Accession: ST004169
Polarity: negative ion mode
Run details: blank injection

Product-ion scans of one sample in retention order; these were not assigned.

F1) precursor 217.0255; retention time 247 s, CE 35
190.0145:100 217.0255:25

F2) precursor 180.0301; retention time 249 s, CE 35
65.0131:2 65.9971:2 66.0164:1 67.0003:1 102.0083:1 109.0026:1 110.0063:2 126.0083:10 137.0170:1 153.0191:5 180.0301:100

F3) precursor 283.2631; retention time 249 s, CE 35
190.0144:1 229.0264:1 256.0370:4 283.2631:100

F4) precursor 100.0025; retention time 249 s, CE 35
72.9916:100 82.0282:3 100.0025:79

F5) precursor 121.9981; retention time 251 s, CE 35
65.9971:30 66.0335:10 67.0003:17 79.9559:6 81.0442:7 94.0283:75 95.0131:6 121.9983:100

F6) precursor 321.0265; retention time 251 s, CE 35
165.0193:100 190.0144:10 266.0211:12 293.0319:13

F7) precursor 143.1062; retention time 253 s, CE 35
59.0124:4 73.0280:7 83.0486:5 87.0072:5 89.0130:8 97.0645:4 99.0436:20 99.0801:9 100.0026:11 113.0226:3 115.0382:2 116.0238:4 125.0594:6 143.1062:100

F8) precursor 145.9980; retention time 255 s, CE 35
65.9971:100 102.0083:9 145.9981:43

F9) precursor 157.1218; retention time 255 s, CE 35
102.0083:100 113.0593:13 113.0957:3 130.0032:29 157.1219:100

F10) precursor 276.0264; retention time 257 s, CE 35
102.0080:4 178.0147:5 180.0302:8 190.0145:22 194.0094:3 205.0256:17 206.0095:100 249.0163:4 276.0271:10

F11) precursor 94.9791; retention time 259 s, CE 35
76.9685:100 94.9791:63

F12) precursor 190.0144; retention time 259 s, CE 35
65.9971:1 114.0081:2 120.0188:1 121.0028:1 136.9976:1 164.0094:1 190.0146:100

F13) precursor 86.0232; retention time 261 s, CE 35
59.0123:2 71.9570:1 78.0970:1 86.0232:100

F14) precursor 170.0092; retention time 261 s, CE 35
65.9971:61 67.0003:10 89.0129:14 90.0082:15 96.9583:14 100.9865:25 102.0083:17 116.0238:11 118.0033:53 127.0749:23 127.9973:10 142.9638:35 144.0188:100 170.0102:65

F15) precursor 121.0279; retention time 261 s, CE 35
65.9971:67 79.9558:3 93.0331:13 94.0283:6 94.9917:2 121.0281:100

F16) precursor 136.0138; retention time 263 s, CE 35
65.0131:85 65.9971:100 93.0080:7 109.0029:14 109.9406:20 136.0138:56

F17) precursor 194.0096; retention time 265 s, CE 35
65.9971:100 102.0083:47 142.0036:3 194.0095:71

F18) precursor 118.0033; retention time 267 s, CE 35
65.9971:8 74.0316:1 118.0033:100

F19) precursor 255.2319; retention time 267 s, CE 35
255.2320:100 255.2865:1

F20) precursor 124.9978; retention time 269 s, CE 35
55.9169:1 59.9949:1 81.0078:1 124.9978:100

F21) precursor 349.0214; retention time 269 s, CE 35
157.0141:7 165.0192:100 190.0142:9 206.0092:4 266.0209:12 293.0319:14 294.0155:24 321.0263:12 349.0200:29

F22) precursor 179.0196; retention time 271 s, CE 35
65.0130:100 65.9970:57 93.0080:6 108.0188:20 109.0028:89 136.0137:52 152.0088:7 161.9932:5 179.0218:12

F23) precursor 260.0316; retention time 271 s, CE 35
190.0144:100 206.0095:4 217.0256:39

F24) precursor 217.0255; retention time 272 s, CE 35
190.0145:100 217.0256:26

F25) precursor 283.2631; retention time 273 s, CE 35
190.0145:1 229.0255:1 256.0367:4 283.2631:100

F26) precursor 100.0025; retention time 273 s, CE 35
72.9916:100 100.0025:78

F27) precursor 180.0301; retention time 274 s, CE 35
65.0130:2 65.9970:1 66.0165:2 67.0004:1 102.0083:1 109.0028:2 110.0062:2 126.0084:5 136.0140:1 137.0177:1 153.0193:2 180.0302:100

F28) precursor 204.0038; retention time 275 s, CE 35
65.9970:11 89.0130:100 89.9969:8 90.0082:11 102.0082:13 116.0239:16 117.0079:22 133.9981:23 148.9977:14 149.9925:9 160.0139:88 177.0046:14 178.0146:20 204.0033:18

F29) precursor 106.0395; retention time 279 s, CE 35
63.9609:2 64.0179:8 65.0130:17 78.9843:3 106.0395:100

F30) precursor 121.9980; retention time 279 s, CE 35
60.9914:7 65.9970:25 66.0332:9 67.0004:16 67.9444:6 79.0286:8 81.0444:5 94.0283:74 121.9984:100

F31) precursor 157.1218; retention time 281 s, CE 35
102.0082:97 113.0592:12 113.0957:3 130.0032:25 157.1219:100

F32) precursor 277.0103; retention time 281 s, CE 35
190.0144:5 206.0095:100 207.0130:7 277.0098:14

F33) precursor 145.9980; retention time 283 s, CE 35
65.9971:100 102.0083:8 145.9981:42

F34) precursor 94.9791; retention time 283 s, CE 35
76.9685:100 94.9791:69

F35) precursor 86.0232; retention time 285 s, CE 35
59.0124:1 69.3527:1 86.0232:100

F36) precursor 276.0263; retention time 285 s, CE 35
102.0079:3 178.0148:4 180.0302:7 190.0145:20 205.0256:18 206.0095:100 249.0157:4 276.0273:10

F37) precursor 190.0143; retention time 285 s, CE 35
65.9971:1 93.0079:1 114.0080:2 121.0029:1 136.0136:1 136.9977:1 190.0145:100

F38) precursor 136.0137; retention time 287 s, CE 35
65.0131:81 65.9971:100 93.0081:7 109.0028:11 109.9406:20 136.0137:55

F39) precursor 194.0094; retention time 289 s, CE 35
65.9971:100 102.0083:45 166.0151:3 194.0094:71

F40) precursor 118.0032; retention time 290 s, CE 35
65.9971:8 68.0335:1 118.0032:100

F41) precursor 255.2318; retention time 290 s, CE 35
255.2319:100 255.2864:1

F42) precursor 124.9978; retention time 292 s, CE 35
81.0079:2 91.1036:1 124.9978:100

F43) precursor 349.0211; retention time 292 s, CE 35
157.0142:6 165.0193:100 190.0144:8 206.0095:5 266.0211:10 293.0320:14 294.0154:25 321.0261:11 349.0204:27

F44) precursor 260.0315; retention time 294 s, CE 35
190.0145:100 206.0094:4 217.0256:40

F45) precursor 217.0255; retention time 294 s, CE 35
190.0145:100 217.0256:24

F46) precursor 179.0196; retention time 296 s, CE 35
65.0131:100 65.9971:52 93.0080:5 108.0188:20 109.0028:83 126.0081:3 136.0137:50 152.0086:6 161.9929:4 179.0220:11

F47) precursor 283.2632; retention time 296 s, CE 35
190.0140:1 229.0257:1 256.0364:4 283.2631:100

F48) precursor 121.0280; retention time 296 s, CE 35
65.9971:63 93.0331:14 94.0284:5 94.9914:2 121.0281:100

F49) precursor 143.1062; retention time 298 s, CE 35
59.0124:4 73.0281:6 83.0488:4 87.0072:4 89.0130:7 97.0643:5 99.0437:18 99.0801:7 100.0026:13 113.0224:3 116.0236:3 117.0079:2 125.0594:5 143.1062:100

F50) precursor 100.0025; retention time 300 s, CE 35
72.9916:100 82.0282:3 100.0025:75

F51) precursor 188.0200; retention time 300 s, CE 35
65.0131:18 65.9970:15 89.0132:3 90.0083:7 117.0080:10 117.0197:5 118.0032:100 145.0137:6 160.0134:13 160.0252:4 161.0091:50

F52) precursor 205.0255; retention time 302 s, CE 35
89.9971:8 90.0082:4 90.0164:3 102.0083:46 117.0078:5 133.9981:28 149.9928:21 161.0183:3 161.9929:3 166.0527:7 177.9884:5 178.0145:75 179.0184:3 205.0255:100

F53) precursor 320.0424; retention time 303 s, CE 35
112.9974:1 140.0240:1 165.0192:27 180.0173:1 190.0144:12 206.0095:1 241.0264:1 255.0298:1 266.0204:4 279.0291:2 293.0064:1 293.0322:20 304.0235:9 320.0426:100

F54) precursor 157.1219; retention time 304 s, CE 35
102.0083:97 113.0592:12 130.0032:27 157.1218:100

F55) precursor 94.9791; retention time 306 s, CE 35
76.9685:100 94.9791:62

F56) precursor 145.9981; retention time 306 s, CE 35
65.9971:100 67.0005:3 102.0083:9 145.9981:44

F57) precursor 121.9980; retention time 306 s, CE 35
60.9916:7 65.9971:25 66.0335:12 67.0004:23 79.0287:6 80.0488:9 81.0444:5 83.9995:5 94.0284:100 95.0126:11 108.9110:5 121.9984:90

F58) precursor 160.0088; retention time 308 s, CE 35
65.0131:100 65.9970:49 73.0280:8 77.0130:11 89.0130:24 90.0082:96 102.0083:18 105.0079:38 116.0496:11 117.0192:76 128.0113:16 130.0494:9 133.0028:66 133.0137:14

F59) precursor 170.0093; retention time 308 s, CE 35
65.9971:63 89.0130:17 90.0085:14 96.9585:18 100.9865:28 102.0082:21 116.0240:14 118.0032:55 127.0750:39 131.0109:11 142.1221:12 142.9637:41 144.0188:100 170.0100:74

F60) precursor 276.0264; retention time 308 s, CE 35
102.0079:4 178.0145:5 180.0301:8 190.0145:20 194.0094:3 205.0257:17 206.0095:100 249.0163:4 276.0272:10

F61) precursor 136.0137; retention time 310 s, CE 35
65.0131:84 65.9971:100 93.0079:9 109.0027:13 109.9405:25 136.0137:58

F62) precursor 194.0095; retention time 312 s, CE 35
65.9971:100 102.0083:42 142.0034:3 194.0094:68

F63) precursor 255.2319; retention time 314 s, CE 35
255.2319:100 255.2868:1

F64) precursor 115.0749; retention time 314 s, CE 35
59.0125:10 71.0124:4 71.0488:53 72.0441:4 74.0233:4 87.0548:2 89.0130:4 97.0280:6 98.0234:5 115.0749:100

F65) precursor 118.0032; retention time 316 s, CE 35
51.9424:1 65.9971:10 73.0280:1 118.0033:100

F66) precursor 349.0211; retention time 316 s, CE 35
157.0141:7 165.0193:100 190.0144:9 206.0097:4 266.0211:11 293.0320:12 294.0155:23 321.0262:10 349.0200:29

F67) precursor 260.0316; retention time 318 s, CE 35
190.0144:100 206.0095:3 217.0255:38

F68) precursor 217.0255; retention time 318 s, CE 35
190.0144:100 217.0255:24

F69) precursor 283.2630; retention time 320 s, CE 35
190.0143:1 229.0254:1 256.0370:4 283.2632:100

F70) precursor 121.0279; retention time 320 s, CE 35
65.9971:53 79.9557:3 93.0331:12 94.0283:8 94.9916:3 121.0280:100

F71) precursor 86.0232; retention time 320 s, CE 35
59.0125:2 86.0233:100

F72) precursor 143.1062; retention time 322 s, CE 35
59.0124:4 71.0486:2 73.0280:6 83.0487:4 87.0072:3 89.0130:6 97.0644:4 99.0437:15 99.0801:7 100.0025:14 113.0228:2 116.0241:3 125.0592:6 143.1061:100

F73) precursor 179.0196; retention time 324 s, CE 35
65.0131:100 65.9970:54 93.0079:5 108.0188:19 109.0028:83 126.0084:4 136.0137:50 152.0085:6 161.9930:3 179.0221:12

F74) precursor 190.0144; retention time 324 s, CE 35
65.9969:1 114.0080:2 136.9975:1 164.0090:1 190.0145:100

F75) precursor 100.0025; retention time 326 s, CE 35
72.9916:100 82.0282:3 100.0025:73

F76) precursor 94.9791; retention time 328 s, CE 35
76.9686:100 94.9791:62

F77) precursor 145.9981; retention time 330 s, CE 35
65.9971:100 102.0083:9 145.9981:44

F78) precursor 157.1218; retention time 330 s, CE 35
102.0083:85 113.0592:12 113.0956:3 130.0032:22 157.1220:100

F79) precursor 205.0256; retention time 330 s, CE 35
89.0129:3 89.9970:15 90.0082:11 90.0160:4 102.0082:48 117.0079:7 133.9981:78 149.9929:59 161.0185:3 161.9932:9 166.0527:9 177.9897:15 178.0144:73 205.0255:100

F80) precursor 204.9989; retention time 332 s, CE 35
89.0131:4 89.9970:16 90.0083:14 90.0164:3 102.0083:54 117.0079:11 121.9981:3 133.9981:100 149.9930:71 161.0184:4 161.9931:9 166.0529:5 177.9897:19 178.0144:85

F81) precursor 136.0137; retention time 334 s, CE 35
65.0131:81 65.9971:100 93.0080:8 109.0029:14 109.9406:22 136.0137:64

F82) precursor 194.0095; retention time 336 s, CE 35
65.9971:100 102.0083:45 194.0095:68

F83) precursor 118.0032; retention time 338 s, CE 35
65.9971:7 75.0045:1 79.9707:1 118.0032:100

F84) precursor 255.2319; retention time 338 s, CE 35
255.2319:100 255.2868:1

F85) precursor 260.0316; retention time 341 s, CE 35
190.0145:100 206.0098:4 217.0256:40

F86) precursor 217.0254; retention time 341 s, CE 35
190.0145:100 217.0256:24

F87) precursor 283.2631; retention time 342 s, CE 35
190.0147:1 217.0254:1 229.0257:1 256.0371:3 283.2632:100

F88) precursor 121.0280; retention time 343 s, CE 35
65.9971:56 93.0332:12 94.0285:5 94.9915:3 121.0280:100

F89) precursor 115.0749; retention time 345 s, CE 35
59.0124:9 71.0124:4 71.0487:52 72.0440:4 72.0521:2 74.0231:3 87.0547:2 89.0129:5 97.0280:7 98.0233:5 115.0749:100

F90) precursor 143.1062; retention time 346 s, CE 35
59.0124:4 71.0487:3 73.0280:6 83.0487:5 87.0072:4 89.0129:5 97.0643:5 99.0437:15 99.0800:8 100.0026:11 113.0229:3 116.0239:3 125.0593:6 143.1062:100

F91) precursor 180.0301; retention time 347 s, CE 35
65.0130:2 65.9972:1 66.0163:2 67.0003:1 102.0080:1 109.0026:1 110.0064:1 126.0083:8 136.0135:1 137.0178:1 153.0191:4 180.0301:100
